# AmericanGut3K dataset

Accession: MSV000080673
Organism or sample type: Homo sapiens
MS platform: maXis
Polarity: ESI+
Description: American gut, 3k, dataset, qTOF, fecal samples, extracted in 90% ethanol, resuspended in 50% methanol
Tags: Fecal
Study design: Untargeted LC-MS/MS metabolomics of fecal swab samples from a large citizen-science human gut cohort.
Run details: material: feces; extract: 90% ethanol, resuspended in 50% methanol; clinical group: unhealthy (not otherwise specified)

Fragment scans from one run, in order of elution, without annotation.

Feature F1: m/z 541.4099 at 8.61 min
97.1007, 6 / 190.9019, 8 / 213.1465, 6 / 225.2646, 8 / 227.0983, 7 / 231.2175, 9 / 256.2680, 9 / 275.1170, 9 / 282.2789, 19 / 284.2744, 9 / 300.0614, 6 / 331.3321, 7 / 361.3130, 6 / 538.5501, 25 / 538.8401, 9 / 538.8766, 18 / 539.2470, 7 / 541.4067, 100

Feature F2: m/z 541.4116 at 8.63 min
87.0435, 13 / 100.0784, 12 / 115.0745, 7 / 137.1060, 8 / 138.0873, 7 / 197.1151, 8 / 282.2825, 12 / 283.2836, 14 / 283.3077, 9 / 292.9440, 8 / 360.3912, 10 / 531.9731, 7 / 538.3740, 19 / 538.5289, 11 / 538.8799, 13 / 539.3663, 12 / 539.5489, 9 / 541.4063, 100

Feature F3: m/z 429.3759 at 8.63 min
81.0715, 9 / 119.0431, 8 / 149.0484, 8 / 151.1421, 8 / 159.1141, 10 / 161.1307, 8 / 171.1209, 10 / 189.0895, 9 / 214.0735, 9 / 247.1704, 9 / 272.1531, 8 / 288.0310, 10 / 300.1731, 8 / 326.8391, 13 / 359.0268, 10 / 412.3583, 10 / 427.2994, 56 / 429.3716, 100

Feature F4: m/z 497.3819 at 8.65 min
81.9363, 13 / 85.0969, 7 / 89.0581, 15 / 97.0995, 6 / 98.9826, 27 / 109.1025, 6 / 125.0944, 9 / 125.1336, 7 / 137.0103, 7 / 203.1258, 6 / 239.1143, 7 / 286.7909, 7 / 405.3305, 7 / 435.3525, 12 / 494.5487, 9 / 495.3763, 7 / 495.5707, 10 / 497.3836, 100

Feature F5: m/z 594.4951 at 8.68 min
98.9878, 8 / 115.1176, 9 / 117.0949, 12 / 133.0796, 10 / 154.1086, 9 / 175.1285, 8 / 309.3229, 11 / 310.3107, 75 / 311.3122, 26 / 327.3286, 8 / 339.3239, 100 / 340.3263, 37 / 341.3322, 18 / 355.0717, 10 / 577.4678, 22 / 579.4689, 8 / 591.4327, 10 / 594.4970, 21

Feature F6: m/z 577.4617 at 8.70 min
81.0325, 7 / 89.0566, 6 / 136.0992, 8 / 233.1705, 8 / 235.1084, 7 / 247.0745, 8 / 251.1923, 9 / 306.7668, 8 / 310.3209, 10 / 317.3189, 8 / 333.1861, 7 / 339.3254, 100 / 340.2804, 9 / 340.3263, 61 / 488.3147, 8 / 557.4578, 8 / 575.4228, 19 / 575.5151, 9

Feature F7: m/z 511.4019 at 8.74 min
87.0430, 5 / 115.0703, 7 / 117.0804, 7 / 193.1786, 5 / 198.0242, 5 / 239.1479, 5 / 256.2636, 12 / 257.2679, 8 / 282.2747, 5 / 283.2682, 9 / 284.2755, 4 / 291.8101, 5 / 399.2192, 5 / 419.2677, 6 / 508.5462, 7 / 509.3966, 7 / 509.5721, 5 / 511.3973, 100

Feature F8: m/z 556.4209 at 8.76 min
98.9830, 17 / 117.0887, 11 / 124.0855, 33 / 145.0864, 14 / 175.1338, 15 / 177.1078, 19 / 203.1286, 12 / 231.2107, 12 / 233.1744, 13 / 235.1575, 17 / 335.2796, 11 / 373.2331, 17 / 413.2882, 11 / 452.3696, 14 / 553.4365, 13 / 553.8478, 19 / 554.4282, 38 / 556.4228, 100

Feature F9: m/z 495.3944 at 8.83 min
87.0457, 4 / 89.0577, 4 / 98.9836, 100 / 116.9971, 11 / 119.0857, 4 / 135.0763, 6 / 177.1059, 4 / 216.9998, 4 / 229.1798, 4 / 229.2280, 5 / 267.1719, 24 / 368.3799, 4 / 435.3604, 43 / 437.3453, 4 / 492.5307, 5 / 493.2286, 6 / 493.4498, 6 / 493.4781, 7

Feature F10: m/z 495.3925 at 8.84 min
98.9834, 100 / 133.0806, 10 / 157.1303, 5 / 158.9702, 5 / 171.0133, 5 / 188.0234, 7 / 234.8236, 5 / 268.1665, 5 / 271.3246, 6 / 325.2912, 5 / 371.3736, 7 / 380.3325, 5 / 434.2345, 6 / 435.2732, 5 / 435.3482, 12 / 436.3696, 9 / 457.3413, 8 / 492.4485, 5

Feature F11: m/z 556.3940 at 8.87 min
87.0436, 27 / 98.9834, 16 / 113.1260, 10 / 124.0849, 100 / 125.0727, 17 / 133.0826, 12 / 146.1128, 9 / 175.1336, 29 / 186.1201, 24 / 233.1785, 20 / 244.1729, 10 / 285.2297, 10 / 384.3159, 12 / 413.2465, 11 / 553.3251, 10 / 553.4550, 13 / 554.4355, 17 / 554.4661, 11

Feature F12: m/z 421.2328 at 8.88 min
98.9844, 31 / 123.1149, 8 / 134.8441, 6 / 137.1351, 6 / 146.9920, 12 / 243.0563, 11 / 263.0895, 10 / 308.8346, 11 / 321.1346, 20 / 322.1494, 7 / 352.0194, 8 / 363.1649, 6 / 363.3091, 8 / 377.3308, 9 / 419.0993, 10 / 419.2640, 10 / 419.3391, 15 / 421.2369, 100

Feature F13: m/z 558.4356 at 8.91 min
81.0293, 9 / 87.0434, 14 / 98.9829, 9 / 100.0809, 7 / 124.0869, 100 / 125.0905, 18 / 133.0799, 8 / 157.1112, 12 / 175.1319, 32 / 186.1224, 8 / 204.1251, 8 / 215.1442, 19 / 313.1946, 16 / 431.1954, 8 / 487.3591, 12 / 539.2572, 8 / 555.4175, 9 / 556.5408, 8

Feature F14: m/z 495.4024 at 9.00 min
98.9842, 100 / 99.1178, 2 / 113.1332, 2 / 116.9933, 10 / 155.0089, 4 / 169.1026, 2 / 190.9033, 3 / 219.1341, 4 / 267.1706, 10 / 289.1566, 3 / 298.2754, 3 / 317.1694, 2 / 435.3645, 11 / 436.3676, 10 / 438.3634, 2 / 457.2653, 2 / 457.3427, 12 / 493.2272, 4

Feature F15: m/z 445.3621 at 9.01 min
83.0866, 38 / 101.0991, 29 / 145.1091, 59 / 158.1143, 28 / 175.1096, 30 / 190.1678, 33 / 199.0706, 31 / 213.1590, 31 / 219.1389, 35 / 247.1718, 32 / 290.2936, 32 / 341.1891, 34 / 399.2346, 61 / 429.0984, 29 / 443.2912, 57 / 443.3360, 100 / 443.4151, 29 / 445.3682, 43

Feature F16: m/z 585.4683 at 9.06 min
81.0309, 8 / 175.1325, 9 / 186.1298, 8 / 215.1440, 6 / 255.1630, 6 / 267.9439, 5 / 283.2798, 7 / 311.2871, 7 / 321.1815, 6 / 487.3262, 9 / 558.0200, 15 / 559.0198, 11 / 582.3908, 11 / 582.5822, 6 / 582.9069, 6 / 583.3876, 11 / 583.4273, 6 / 585.4747, 100

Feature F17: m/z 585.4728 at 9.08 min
87.0453, 10 / 117.0880, 9 / 157.1003, 13 / 186.1283, 12 / 233.1710, 10 / 247.8367, 9 / 282.2113, 10 / 284.2787, 8 / 331.7372, 14 / 333.1786, 8 / 475.1813, 12 / 531.2456, 12 / 558.0255, 11 / 565.5743, 11 / 582.3733, 19 / 582.8693, 20 / 583.4009, 14 / 585.4709, 100

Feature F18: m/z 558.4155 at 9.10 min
87.0312, 7 / 87.0451, 14 / 123.9771, 9 / 124.0866, 100 / 125.0856, 10 / 145.0788, 7 / 211.1285, 8 / 314.2493, 9 / 333.2095, 9 / 435.3472, 9 / 455.3267, 8 / 458.2814, 9 / 514.3967, 9 / 515.3132, 12 / 555.4125, 7 / 556.3591, 12 / 556.4030, 11 / 558.4144, 11

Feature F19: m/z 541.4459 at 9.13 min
81.0281, 9 / 87.0446, 18 / 117.0854, 16 / 121.0644, 8 / 137.0911, 9 / 195.2054, 9 / 203.1296, 20 / 256.2596, 11 / 272.2197, 9 / 282.2725, 12 / 299.3077, 15 / 300.3020, 11 / 333.2379, 9 / 538.3740, 23 / 538.4448, 12 / 538.8868, 10 / 539.4426, 12 / 541.4424, 100

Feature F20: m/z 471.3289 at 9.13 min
76.0404, 8 / 95.0828, 7 / 98.9851, 7 / 301.0152, 11 / 315.2563, 4 / 342.8333, 4 / 439.3679, 4 / 469.3090, 4 / 469.4515, 5 / 471.3276, 100

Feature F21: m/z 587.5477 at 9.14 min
87.0466, 7 / 117.0916, 15 / 153.1054, 5 / 175.1287, 8 / 179.1038, 8 / 245.9366, 8 / 263.1658, 7 / 274.9373, 5 / 287.9607, 5 / 311.2901, 5 / 311.9499, 10 / 342.2166, 6 / 371.2552, 7 / 467.8189, 7 / 558.0181, 21 / 585.4644, 12 / 586.0452, 35 / 587.5535, 100

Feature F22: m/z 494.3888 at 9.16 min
80.9726, 2 / 89.0605, 4 / 98.9833, 100 / 116.9947, 7 / 157.1230, 3 / 201.1226, 2 / 267.1701, 20 / 268.2690, 2 / 269.1347, 2 / 283.2266, 4 / 331.0253, 3 / 394.1839, 2 / 435.3571, 11 / 436.3740, 6 / 456.0339, 2 / 475.3478, 2 / 476.4505, 3 / 492.2958, 4

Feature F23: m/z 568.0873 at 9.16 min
87.0437, 2 / 117.0898, 5 / 175.1350, 3 / 281.2932, 16 / 282.2789, 99 / 283.2824, 23 / 291.2138, 3 / 299.3046, 26 / 300.3076, 6 / 309.3282, 15 / 310.2567, 3 / 310.3108, 95 / 311.3105, 25 / 312.3118, 3 / 327.3365, 22 / 328.3434, 4 / 565.5667, 100 / 566.5706, 63

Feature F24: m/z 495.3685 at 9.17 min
87.0440, 4 / 98.9840, 100 / 107.0822, 4 / 116.9938, 9 / 145.1154, 3 / 147.0618, 5 / 157.1229, 3 / 225.2546, 4 / 227.1815, 7 / 267.1726, 11 / 283.1754, 6 / 286.1876, 5 / 435.3548, 21 / 436.3570, 6 / 437.3820, 4 / 457.3393, 5 / 475.3954, 4 / 493.2282, 13

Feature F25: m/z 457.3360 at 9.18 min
81.0694, 64 / 82.0367, 88 / 133.0626, 100 / 165.1647, 79 / 171.0073, 61 / 177.0334, 64 / 189.1368, 97 / 211.1144, 70 / 211.8919, 79 / 369.2156, 48 / 454.3517, 58 / 455.2245, 85 / 455.3421, 79 / 455.3957, 55

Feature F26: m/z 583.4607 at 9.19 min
89.0601, 7 / 117.0902, 8 / 133.1012, 5 / 175.1322, 6 / 205.1602, 7 / 208.9657, 5 / 244.1662, 7 / 267.1771, 7 / 332.2336, 6 / 405.2302, 6 / 418.2965, 6 / 541.0817, 6 / 558.0161, 9 / 559.3704, 9 / 580.0455, 7 / 581.2838, 7 / 581.3975, 10 / 583.4540, 100

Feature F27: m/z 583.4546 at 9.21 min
81.0281, 5 / 115.0763, 4 / 117.0898, 21 / 141.1286, 4 / 157.1015, 4 / 183.2086, 4 / 186.1211, 14 / 256.1600, 4 / 282.2710, 6 / 296.2571, 5 / 301.1632, 4 / 313.1934, 6 / 475.9872, 5 / 558.0110, 15 / 564.5562, 6 / 581.2559, 6 / 581.4280, 7 / 583.4579, 100

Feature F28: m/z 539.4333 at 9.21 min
87.0445, 9 / 112.0345, 7 / 119.0874, 8 / 161.0897, 8 / 180.9063, 7 / 206.8891, 9 / 261.1508, 8 / 281.2960, 14 / 282.2793, 100 / 283.2847, 22 / 285.2953, 9 / 299.2993, 15 / 437.3691, 8 / 518.2905, 10 / 537.2365, 10 / 537.3594, 8 / 537.5310, 45 / 539.4344, 59

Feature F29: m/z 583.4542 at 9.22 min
81.0299, 11 / 85.0985, 7 / 117.0893, 19 / 133.0825, 11 / 175.1307, 23 / 233.1770, 10 / 248.1617, 9 / 280.3079, 7 / 287.9638, 7 / 302.7061, 9 / 311.9504, 6 / 331.9616, 14 / 558.0063, 14 / 580.2039, 9 / 580.4609, 8 / 581.3961, 15 / 581.4374, 18 / 583.4562, 100

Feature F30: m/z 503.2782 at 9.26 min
95.0851, 6 / 122.0293, 6 / 147.0549, 5 / 157.0781, 7 / 181.9510, 4 / 227.1928, 8 / 335.2635, 7 / 341.1918, 5 / 399.2521, 12 / 412.2712, 6 / 445.3680, 5 / 457.2907, 4 / 477.8225, 9 / 495.8251, 6 / 500.3603, 4 / 501.3253, 18 / 501.3819, 27 / 503.2837, 100

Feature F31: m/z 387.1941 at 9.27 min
206.2003, 9 / 219.0141, 8 / 245.0162, 9 / 260.7149, 8 / 283.2655, 7 / 339.3447, 10 / 341.1950, 28 / 342.1968, 17 / 342.7693, 7 / 385.2506, 38 / 385.2921, 10 / 387.1996, 100

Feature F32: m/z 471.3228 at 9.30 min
98.9835, 10 / 117.0927, 6 / 185.1834, 6 / 267.1744, 6 / 303.1437, 6 / 353.1353, 8 / 367.3467, 11 / 377.3566, 6 / 412.1198, 9 / 417.5128, 6 / 418.7896, 7 / 431.0092, 10 / 433.3002, 6 / 469.3116, 9 / 471.3259, 100

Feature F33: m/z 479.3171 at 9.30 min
80.9715, 3 / 98.9836, 100 / 116.9929, 11 / 117.0891, 3 / 169.1907, 3 / 189.0533, 3 / 267.1684, 8 / 268.1689, 2 / 282.2751, 3 / 286.1147, 3 / 288.1735, 3 / 300.3076, 2 / 435.3620, 9 / 436.3651, 4 / 465.3715, 4 / 471.2527, 3 / 477.3219, 2 / 479.3240, 32

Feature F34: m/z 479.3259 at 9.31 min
80.9711, 3 / 85.0967, 2 / 98.9026, 3 / 98.9834, 100 / 116.9947, 9 / 121.1001, 3 / 177.1599, 3 / 267.1714, 13 / 268.1844, 3 / 271.2539, 2 / 293.0956, 2 / 309.1107, 2 / 313.8616, 3 / 363.1761, 2 / 419.3789, 2 / 420.2213, 2 / 435.3555, 11 / 436.3578, 4

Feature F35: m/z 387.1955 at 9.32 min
114.0891, 3 / 181.1157, 5 / 225.0389, 4 / 339.3422, 6 / 371.2055, 7 / 384.9766, 5 / 385.2563, 21 / 385.2888, 13 / 385.3519, 8 / 387.1991, 100

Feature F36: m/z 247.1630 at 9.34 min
80.9461, 4 / 109.0983, 5 / 124.0610, 6 / 124.0852, 100 / 125.0961, 9 / 189.1140, 8 / 247.1622, 14

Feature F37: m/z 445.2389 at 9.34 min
123.1154, 5 / 137.0415, 5 / 145.1208, 7 / 175.1122, 10 / 190.0348, 4 / 207.2241, 8 / 218.0041, 5 / 230.2129, 8 / 250.9678, 5 / 295.1933, 4 / 299.1636, 8 / 307.2679, 4 / 342.9988, 5 / 399.2370, 35 / 399.2825, 6 / 400.2260, 5 / 443.3365, 52 / 445.2388, 100

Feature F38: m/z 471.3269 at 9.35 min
81.0697, 4 / 88.0476, 3 / 89.0595, 4 / 97.1004, 6 / 121.0154, 4 / 155.0114, 5 / 207.0973, 5 / 237.1699, 8 / 251.0473, 5 / 283.1674, 6 / 284.8135, 4 / 289.1803, 4 / 302.1494, 4 / 342.9361, 4 / 352.3360, 4 / 469.2245, 6 / 469.3872, 4 / 471.3297, 100

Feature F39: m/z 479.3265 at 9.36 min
80.9714, 5 / 85.1042, 7 / 87.0446, 8 / 98.9831, 100 / 116.9927, 7 / 119.0655, 4 / 198.1843, 5 / 226.2099, 4 / 257.2443, 4 / 267.1714, 26 / 268.1739, 5 / 341.2299, 4 / 435.3560, 9 / 436.3656, 7 / 462.3729, 6 / 476.4004, 4 / 477.4108, 11 / 479.3223, 27

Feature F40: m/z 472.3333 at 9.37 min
98.9848, 100 / 116.9925, 38 / 153.0062, 31 / 190.9027, 25 / 251.0544, 21 / 275.1711, 22 / 307.1088, 21 / 376.2150, 28 / 404.9903, 26 / 445.2878, 18 / 469.3489, 25 / 470.4456, 30 / 472.3361, 99

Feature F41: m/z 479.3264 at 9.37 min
89.0574, 4 / 98.9617, 2 / 98.9837, 100 / 99.1140, 3 / 116.9955, 7 / 118.9971, 2 / 124.9350, 3 / 169.2023, 5 / 191.1805, 3 / 267.1673, 11 / 283.1805, 2 / 309.2751, 2 / 311.1346, 3 / 435.3246, 2 / 435.3626, 11 / 436.3598, 5 / 477.3651, 2 / 479.3241, 22

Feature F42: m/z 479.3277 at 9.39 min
87.0412, 3 / 98.9831, 100 / 100.9891, 3 / 116.9937, 11 / 127.1441, 3 / 187.1028, 3 / 227.2108, 4 / 267.1428, 4 / 267.1707, 7 / 283.2574, 3 / 311.1326, 3 / 401.2577, 3 / 417.1830, 3 / 421.2581, 4 / 435.3573, 10 / 436.2941, 3 / 436.3696, 7 / 479.3244, 19

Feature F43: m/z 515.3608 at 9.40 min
113.0591, 30 / 162.1322, 26 / 176.9636, 25 / 190.9020, 52 / 231.1006, 30 / 241.1384, 22 / 270.2780, 55 / 282.9660, 25 / 283.2559, 49 / 425.1430, 27 / 457.2774, 31 / 458.3548, 27 / 470.3114, 21 / 494.4990, 29 / 512.4492, 34 / 512.5107, 100 / 513.3782, 21

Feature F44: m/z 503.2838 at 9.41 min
98.9796, 4 / 102.1260, 5 / 136.1170, 4 / 201.0208, 5 / 305.1063, 4 / 342.2117, 4 / 412.2358, 5 / 443.1867, 4 / 443.2546, 4 / 457.2938, 8 / 458.2787, 9 / 460.3599, 4 / 501.3051, 6 / 501.3441, 20 / 501.3849, 7 / 503.2818, 100

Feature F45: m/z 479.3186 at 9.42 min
87.0418, 7 / 98.9843, 100 / 116.9942, 3 / 122.0098, 4 / 149.0219, 4 / 173.0715, 3 / 223.0718, 6 / 267.1649, 4 / 267.1904, 4 / 268.1663, 5 / 311.1336, 4 / 339.1221, 3 / 339.2854, 3 / 435.3654, 10 / 465.3784, 5 / 476.2888, 3 / 477.2798, 4 / 479.3216, 39

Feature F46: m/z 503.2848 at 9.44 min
101.0699, 5 / 109.0977, 6 / 227.1255, 5 / 255.2199, 7 / 273.2610, 4 / 289.1628, 5 / 329.2143, 5 / 331.1756, 4 / 357.1935, 6 / 447.2723, 5 / 457.2718, 15 / 500.3660, 5 / 501.2125, 5 / 501.3260, 19 / 501.3917, 6 / 501.5141, 5 / 503.2856, 100

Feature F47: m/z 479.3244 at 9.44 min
85.0992, 4 / 89.0595, 4 / 98.9839, 100 / 99.1175, 4 / 116.9936, 7 / 124.9377, 6 / 133.0872, 5 / 142.9412, 5 / 267.1716, 11 / 268.1741, 5 / 311.1509, 6 / 336.2532, 3 / 339.3077, 3 / 346.1831, 5 / 435.3695, 7 / 436.3565, 11 / 476.4023, 5 / 479.3205, 81

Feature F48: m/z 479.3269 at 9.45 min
85.1004, 11 / 98.9833, 100 / 116.9939, 11 / 124.1196, 7 / 124.9372, 9 / 159.9989, 5 / 226.2087, 4 / 241.1024, 6 / 250.0729, 4 / 256.2370, 4 / 267.1754, 26 / 271.1526, 6 / 311.1316, 6 / 431.1939, 3 / 435.3632, 20 / 436.3546, 8 / 436.4052, 6 / 479.3251, 43

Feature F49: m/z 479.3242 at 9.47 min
80.9717, 3 / 98.9834, 100 / 116.9899, 6 / 124.9378, 3 / 133.0840, 3 / 142.9453, 4 / 183.0975, 4 / 193.0526, 3 / 257.2658, 3 / 267.1755, 15 / 268.1796, 7 / 311.1741, 4 / 313.1540, 5 / 337.2747, 6 / 435.3475, 12 / 436.3624, 5 / 437.3846, 8 / 479.3223, 48

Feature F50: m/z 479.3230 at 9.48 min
80.9714, 3 / 89.0594, 3 / 98.9827, 100 / 116.9925, 4 / 124.9331, 3 / 133.0830, 2 / 142.9504, 3 / 218.1178, 2 / 256.2645, 2 / 262.0815, 3 / 267.1745, 7 / 277.2131, 2 / 311.1174, 4 / 312.1041, 3 / 316.1440, 3 / 435.3617, 9 / 436.3544, 3 / 479.3214, 43

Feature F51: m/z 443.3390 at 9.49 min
87.0427, 24 / 124.9963, 13 / 143.0047, 17 / 240.2710, 15 / 254.2024, 15 / 299.1682, 17 / 341.1977, 39 / 373.1958, 16 / 381.2363, 13 / 399.2466, 70 / 400.2656, 13 / 420.0138, 16 / 424.4721, 15 / 425.2873, 13 / 440.5306, 21 / 441.2894, 19 / 441.3634, 28 / 443.3335, 100

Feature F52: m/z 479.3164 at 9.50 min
83.0834, 5 / 87.0456, 4 / 89.0577, 4 / 98.9832, 100 / 124.9372, 6 / 141.0711, 5 / 157.1236, 4 / 228.2325, 6 / 256.2615, 12 / 267.1721, 17 / 268.1724, 5 / 269.1773, 5 / 311.1339, 6 / 435.3494, 9 / 436.3600, 16 / 477.3948, 4 / 477.4478, 4 / 479.3224, 38

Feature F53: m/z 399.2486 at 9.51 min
83.0837, 5 / 98.9786, 6 / 101.0930, 31 / 125.0002, 9 / 143.0115, 12 / 199.0713, 87 / 200.0744, 13 / 299.1187, 4 / 299.1611, 100 / 319.0053, 4 / 324.3815, 5 / 353.2265, 5 / 365.1703, 4 / 381.2717, 5 / 397.0801, 3 / 397.3503, 4 / 397.4223, 8 / 399.2436, 67

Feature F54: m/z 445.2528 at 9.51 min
89.0610, 12 / 107.9662, 8 / 163.1478, 8 / 248.1875, 8 / 265.1815, 7 / 274.1458, 12 / 295.1888, 8 / 359.0341, 8 / 359.2163, 7 / 364.9506, 6 / 399.2489, 35 / 400.2530, 14 / 439.4967, 6 / 442.2684, 7 / 442.3229, 6 / 443.0053, 7 / 443.2756, 9 / 443.3354, 100

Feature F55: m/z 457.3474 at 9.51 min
93.0688, 5 / 130.0747, 3 / 161.0404, 4 / 165.1696, 4 / 256.1162, 4 / 257.0031, 5 / 289.1539, 7 / 318.2245, 3 / 372.0402, 4 / 429.2623, 3 / 438.3541, 3 / 453.3901, 3 / 454.3620, 4 / 455.3411, 8 / 457.3471, 100

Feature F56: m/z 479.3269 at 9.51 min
80.9716, 6 / 98.9837, 100 / 99.9863, 5 / 124.9361, 13 / 140.0645, 4 / 228.2344, 4 / 263.1252, 7 / 267.1747, 22 / 283.2560, 6 / 311.1362, 15 / 343.7922, 6 / 421.2247, 6 / 435.3587, 32 / 436.3479, 9 / 453.3052, 5 / 477.3406, 8 / 477.3879, 7 / 479.3242, 78

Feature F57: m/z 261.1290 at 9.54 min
164.0595, 5 / 175.0651, 6 / 189.0924, 5 / 253.9027, 5 / 261.1307, 100

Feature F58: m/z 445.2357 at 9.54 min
116.9953, 10 / 199.0689, 5 / 299.1486, 14 / 338.3035, 5 / 340.3552, 7 / 341.0163, 5 / 341.1918, 4 / 367.0220, 9 / 394.3025, 6 / 395.0558, 6 / 399.2427, 35 / 427.3555, 5 / 430.3575, 7 / 442.3691, 5 / 443.1874, 10 / 443.3017, 42 / 443.3241, 40 / 445.2365, 100

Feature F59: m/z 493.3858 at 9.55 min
98.9836, 100 / 155.0548, 6 / 158.1207, 8 / 158.9548, 7 / 241.1086, 5 / 245.0205, 7 / 267.1764, 12 / 322.3063, 6 / 381.2619, 9 / 382.2718, 10 / 411.4012, 8 / 435.2668, 5 / 435.3541, 8 / 444.8170, 5 / 450.9998, 7 / 489.3721, 5 / 491.2571, 6 / 493.3799, 41

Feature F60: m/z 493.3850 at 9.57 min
88.0392, 5 / 98.9823, 100 / 144.0915, 4 / 267.1674, 4 / 268.1776, 6 / 269.2991, 5 / 285.1615, 5 / 333.1180, 5 / 354.8037, 4 / 391.2233, 4 / 435.3617, 14 / 472.9987, 5 / 490.5215, 5 / 491.4377, 6 / 493.3904, 20

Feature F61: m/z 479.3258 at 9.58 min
80.9477, 4 / 98.9832, 100 / 116.9948, 6 / 176.1623, 4 / 204.0162, 3 / 256.2642, 10 / 267.1700, 15 / 311.1036, 4 / 311.1407, 6 / 311.2851, 3 / 421.1967, 4 / 422.1459, 3 / 436.3607, 6 / 436.9794, 4 / 444.2029, 4 / 476.2658, 3 / 476.4066, 3 / 479.3240, 84

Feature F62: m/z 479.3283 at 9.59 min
98.9835, 98 / 116.9933, 5 / 149.0418, 3 / 210.0657, 3 / 228.2374, 3 / 229.2366, 3 / 267.1724, 10 / 267.1996, 4 / 268.1752, 4 / 284.2926, 4 / 300.1920, 3 / 311.1313, 7 / 353.2086, 3 / 398.9686, 3 / 435.3590, 16 / 436.3593, 14 / 463.4356, 3 / 479.3221, 100

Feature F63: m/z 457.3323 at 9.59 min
108.0888, 44 / 147.8386, 100 / 187.0457, 90 / 208.9097, 49 / 277.1615, 51 / 289.1580, 62 / 290.1683, 51 / 291.1521, 92 / 412.2653, 49 / 415.2348, 74 / 441.3114, 56 / 454.4083, 41 / 455.3539, 56

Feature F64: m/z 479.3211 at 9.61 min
98.9837, 100 / 99.1178, 5 / 116.9972, 5 / 119.0824, 3 / 178.9704, 3 / 229.1562, 5 / 267.1751, 8 / 268.1709, 4 / 311.1310, 6 / 352.1577, 5 / 387.7012, 3 / 421.2447, 3 / 435.3207, 3 / 435.3571, 18 / 436.3682, 5 / 437.3475, 3 / 462.8360, 5 / 479.3246, 88

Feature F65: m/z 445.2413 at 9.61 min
79.0531, 4 / 107.9674, 3 / 217.0730, 8 / 226.2255, 5 / 299.1695, 4 / 315.1433, 4 / 341.1904, 3 / 345.3099, 4 / 399.2355, 18 / 429.0910, 5 / 429.3672, 3 / 442.3866, 4 / 443.1967, 3 / 443.2326, 5 / 443.3048, 23 / 443.3323, 21 / 445.2393, 100

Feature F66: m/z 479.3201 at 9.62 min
98.9833, 57 / 99.1156, 3 / 116.9940, 6 / 117.0905, 4 / 124.9415, 3 / 209.1106, 4 / 212.1399, 3 / 256.2553, 3 / 267.1691, 7 / 268.1676, 3 / 311.1362, 19 / 312.1388, 3 / 383.4216, 4 / 422.2318, 3 / 435.3714, 19 / 436.3769, 4 / 465.3876, 3 / 479.3260, 100

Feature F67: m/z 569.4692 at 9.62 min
117.0879, 10 / 133.0877, 10 / 191.9014, 10 / 200.0807, 9 / 227.2042, 11 / 239.2395, 9 / 241.7672, 8 / 265.1562, 14 / 282.2840, 27 / 283.2897, 15 / 309.3209, 9 / 311.3135, 34 / 490.0060, 8 / 506.2644, 8 / 566.5618, 21 / 567.4828, 11 / 567.5725, 15 / 569.4741, 100

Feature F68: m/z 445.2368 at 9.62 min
98.9841, 6 / 99.0801, 7 / 101.0933, 7 / 181.1940, 6 / 239.2164, 13 / 372.2286, 4 / 389.1508, 4 / 399.2366, 21 / 400.2405, 4 / 441.4407, 4 / 442.3624, 4 / 443.2292, 3 / 443.2946, 19 / 443.3328, 24 / 443.4045, 5 / 443.4713, 9 / 445.2405, 100

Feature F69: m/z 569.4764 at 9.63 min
99.0803, 4 / 165.0873, 4 / 227.2047, 3 / 256.2555, 5 / 281.2889, 8 / 282.2794, 7 / 283.2743, 7 / 284.2960, 8 / 311.3260, 4 / 327.1569, 6 / 517.2253, 5 / 535.5307, 4 / 553.4296, 4 / 566.5692, 15 / 567.3731, 9 / 567.4723, 7 / 567.9449, 4 / 569.4733, 100

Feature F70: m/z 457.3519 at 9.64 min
157.1034, 59 / 172.0099, 41 / 263.1704, 39 / 327.8879, 44 / 367.2144, 49 / 393.3115, 44 / 411.2955, 73 / 455.3466, 100

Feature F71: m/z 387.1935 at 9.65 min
281.0518, 9 / 328.2538, 19 / 341.1901, 52 / 385.2545, 100 / 385.2898, 51

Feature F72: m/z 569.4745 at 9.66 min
99.0780, 6 / 200.1304, 8 / 215.1631, 6 / 283.2754, 13 / 284.2990, 7 / 298.3073, 9 / 302.2527, 7 / 310.3150, 7 / 311.3094, 5 / 321.9267, 6 / 340.3608, 8 / 549.4435, 5 / 551.5328, 7 / 552.5330, 24 / 553.5377, 9 / 566.5336, 7 / 566.5717, 13 / 569.4755, 100

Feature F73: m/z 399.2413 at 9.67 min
84.0856, 7 / 98.9839, 9 / 101.0952, 9 / 137.0555, 7 / 143.0140, 12 / 144.0138, 7 / 192.9007, 5 / 198.9359, 9 / 199.0701, 35 / 200.0758, 17 / 299.1172, 10 / 299.1606, 100 / 384.1928, 9 / 397.1759, 7 / 399.2448, 72

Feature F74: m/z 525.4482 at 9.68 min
90.0631, 8 / 124.0876, 6 / 139.0777, 8 / 181.0679, 8 / 190.8995, 6 / 264.1795, 7 / 281.8584, 7 / 282.2989, 10 / 284.2908, 13 / 465.2840, 7 / 482.5232, 6 / 509.4348, 5 / 522.5858, 8 / 522.6066, 11 / 523.2814, 6 / 523.4454, 15 / 523.6074, 13 / 525.4523, 100
